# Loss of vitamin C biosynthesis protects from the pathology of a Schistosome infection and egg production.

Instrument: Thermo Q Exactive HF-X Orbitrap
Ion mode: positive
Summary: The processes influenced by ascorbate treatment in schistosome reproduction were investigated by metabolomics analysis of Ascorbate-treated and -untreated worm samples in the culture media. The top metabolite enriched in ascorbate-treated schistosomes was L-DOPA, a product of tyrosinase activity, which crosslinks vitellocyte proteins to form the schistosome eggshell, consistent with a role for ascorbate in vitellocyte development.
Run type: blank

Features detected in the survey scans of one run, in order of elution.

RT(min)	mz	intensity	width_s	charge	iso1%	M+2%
5.09	193.133	4.5e4	10	-	-	-
5.11	126.102	1.3e5	30	-	-	-
5.11	220.117	1.3e5	14	-	-	-
5.11	224.892	1.2e5	16	-	-	-
5.11	504.982	7.3e4	14	-	-	-
5.11	224.087	3.8e4	15	-	-	-
5.13	403.178	7.6e4	18	-	-	-
5.15	132.098	1.4e5	9	-	-	-
5.15	106.086	1.3e5	28	-	-	-
5.15	156.113	1.1e5	37	-	-	-
5.15	404.030	8.8e4	15	-	-	-
5.15	165.965	7.8e4	14	-	-	-
5.15	110.060	7.7e4	29	-	-	-
5.15	272.160	5.0e4	17	-	-	-
5.15	162.008	4.4e4	6	-	-	-
5.15	132.112	4.3e4	9	-	-	-
5.15	158.081	4.2e4	9	-	-	-
5.17	176.139	1.1e6	7	-	-	-
5.17	194.117	6.1e5	31	-	-	-
5.17	305.123	4.2e5	13	1	18	-
5.17	186.123	4.0e5	15	-	-	-
5.17	721.504	3.3e5	33	-	-	-
5.17	494.564	2.6e5	32	-	-	-
5.17	76.076	1.9e5	8	-	-	-
5.17	180.108	1.6e5	15	-	-	-
5.17	202.969	1.6e5	36	-	-	-
5.17	152.047	1.3e5	31	-	-	-
5.17	554.439	8.4e4	30	-	-	-
5.17	231.143	8.0e4	5	-	-	-
5.17	772.272	7.7e4	17	-	-	-
5.17	344.227	7.7e4	12	-	-	-
5.17	169.097	5.1e4	20	-	-	-
5.17	482.403	3.8e4	14	-	-	-
5.19	222.004	2.9e5	25	-	-	-
5.19	205.118	1.4e5	15	-	-	-
5.19	160.096	8.5e4	25	-	-	-
5.19	166.107	4.6e4	9	-	-	-
5.19	193.001	4.6e4	10	-	-	-
5.19	465.143	3.8e4	9	-	-	-
5.21	198.087	5.2e5	13	-	-	-
